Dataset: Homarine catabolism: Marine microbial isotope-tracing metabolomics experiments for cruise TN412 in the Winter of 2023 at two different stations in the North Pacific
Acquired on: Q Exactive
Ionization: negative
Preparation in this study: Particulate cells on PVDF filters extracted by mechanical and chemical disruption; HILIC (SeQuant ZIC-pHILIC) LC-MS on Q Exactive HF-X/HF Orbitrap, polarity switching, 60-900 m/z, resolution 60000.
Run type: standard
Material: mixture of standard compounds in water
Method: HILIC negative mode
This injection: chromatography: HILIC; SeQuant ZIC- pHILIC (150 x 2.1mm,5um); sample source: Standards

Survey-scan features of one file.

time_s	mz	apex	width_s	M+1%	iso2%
1450	184.072	6.9e4	53	-	-
1450	179.046	6.8e4	47	-	-
1450	142.014	5.6e4	5	-	-
1450	85.998	5.5e4	15	-	-
1451	94.004	3.4e5	37	-	-
1451	79.029	2.1e5	77	-	-
1451	165.041	1.8e5	78	-	-
1451	90.018	8.6e4	19	-	-
1452	235.083	6.6e4	68	-	-
1453	76.990	5.2e5	19	-	-
1453	142.025	8.8e4	64	-	-
1454	61.017	1.7e5	13	-	-
1454	67.001	5.6e4	19	-	-
1455	183.041	7.6e4	22	-	-
1455	61.036	7.1e4	21	-	-
1456	137.046	2.1e5	82	-	-
1456	61.998	7.9e4	11	-	-
1456	64.018	7.7e4	42	-	-
1456	106.016	7.7e4	9	-	-
1456	198.956	6.4e4	17	-	-
1456	181.061	5.6e4	28	-	-
1457	111.055	3.9e5	26	-	-
1457	72.008	3.7e5	49	-	-
1457	69.016	1.9e5	77	-	-
1457	138.019	1.1e5	41	-	-
1457	93.019	8.1e4	30	-	-
1458	84.008	4.0e5	41	-	-
1458	141.030	3.5e5	40	-	-
1458	115.050	1.4e5	67	-	-
1459	61.017	4.0e5	5	-	-
1459	112.003	2.1e5	7	-	-
1460	204.089	6.2e4	100	-	-
1460	219.052	6.1e4	51	-	-
1461	151.014	6.0e4	17	-	-
1462	90.009	4.0e5	43	-	-
1462	248.922	5.5e4	13	-	-
1463	138.030	5.3e5	81	-	-
1463	120.019	3.6e5	93	-	-
1463	143.035	6.9e4	69	-	-
1463	186.051	5.8e4	6	-	-
1464	106.016	5.8e4	5	-	-
1464	61.002	2.3e5	4	-	-
1464	215.057	7.0e4	15	-	-
1465	124.014	1.5e5	34	-	-
1465	117.003	7.8e4	5	-	-
1466	76.003	3.1e5	70	-	-
1466	85.040	2.1e5	73	-	-
1467	126.030	3.7e5	82	-	-
1467	101.035	2.4e5	83	-	-
1467	89.013	2.3e5	40	-	-
1467	112.003	2.1e5	39	-	-
1467	139.062	6.7e4	31	-	-
1467	73.040	6.1e4	23	-	-
1467	132.029	6.0e4	11	-	-
1467	184.062	5.8e4	36	-	-
1467	66.034	5.6e4	14	-	-
1467	82.016	5.5e4	15	-	-
1469	132.983	5.2e5	14	-	-
1469	111.055	4.8e5	38	-	-
1469	129.030	2.9e5	59	-	-
1469	102.019	2.5e5	67	-	-
1469	127.014	2.2e5	68	-	-
1469	126.019	2.0e5	74	-	-
1469	124.014	1.3e5	5	-	-
1469	213.074	1.1e5	9	-	-
1469	223.083	8.6e4	5	-	-
1470	114.019	5.8e5	45	-	-
1470	76.990	4.8e5	26	-	-
1470	115.014	2.7e5	66	-	-
1470	210.052	6.0e4	7	-	-
1470	233.068	5.8e4	12	-	-
1470	63.999	5.7e4	21	-	-
1471	265.910	6.6e4	31	-	-
1471	100.998	6.3e4	37	-	-
1471	174.974	6.3e4	21	-	-
1471	153.049	5.8e4	14	-	-
1472	61.027	6.1e4	6	-	-
1474	96.959	1.2e5	12	-	-
1474	61.027	7.4e4	41	-	-
1474	147.019	5.8e4	18	-	-
1475	72.992	5.0e5	9	-	-
1475	141.030	3.3e5	28	-	-
1475	87.019	2.1e5	53	-	-
1475	195.088	5.9e4	22	-	-
1477	93.033	3.1e5	45	-	-
1477	204.053	6.8e4	15	-	-
1477	110.037	6.2e4	34	-	-
1478	61.017	2.7e5	7	-	-
1479	161.035	7.3e4	24	-	-
1480	61.017	1.7e5	10	-	-
1480	198.078	5.7e4	25	-	-
1481	84.008	4.1e5	35	-	-
1481	124.014	1.7e5	27	-	-
1481	214.081	1.2e5	29	-	-
1481	143.035	5.8e4	12	-	-
1483	124.003	6.6e4	39	-	-
1484	61.004	6.5e4	16	-	-
1484	148.014	6.5e4	22	-	-
1484	63.999	6.0e4	15	-	-
1484	93.019	5.9e4	17	-	-
1485	106.016	7.1e4	9	-	-
1486	100.003	4.0e5	71	-	-
1486	156.056	5.7e4	10	-	-
1486	183.041	5.6e4	12	-	-
1486	198.956	6.2e4	18	-	-
1486	61.037	5.5e4	11	-	-
1487	114.038	6.0e4	16	-	-
1488	197.068	5.6e4	21	-	-
1489	105.045	6.0e5	6	-	-
1489	80.013	1.0e5	18	-	-
1489	76.969	5.6e4	11	-	-
1490	91.021	2.4e5	120	-	-
1491	230.068	6.7e4	17	-	-
1492	110.024	4.1e5	74	-	-
1492	94.004	3.3e5	42	-	-
1492	116.024	2.4e5	14	-	-
1492	109.003	1.5e5	75	-	-
1492	151.014	6.4e4	19	-	-
1492	67.001	6.0e4	9	-	-
1492	145.040	5.8e4	8	-	-
1493	123.019	5.4e5	14	-	-
1493	61.001	3.2e5	16	-	-
1493	184.072	6.7e4	19	-	-
1493	159.040	5.6e4	9	-	-
1494	118.040	3.9e5	6	-	-
1494	129.030	2.3e5	13	-	-
1494	128.034	1.5e5	8	-	-
1496	80.964	4.3e5	6	-	-
1496	94.029	4.2e5	16	-	-
1496	256.911	9.6e4	6	-	-
1497	140.046	4.8e5	5	-	-
1497	132.029	6.6e4	16	-	-
1497	161.035	6.5e4	8	-	-
1497	82.048	5.7e4	11	-	-
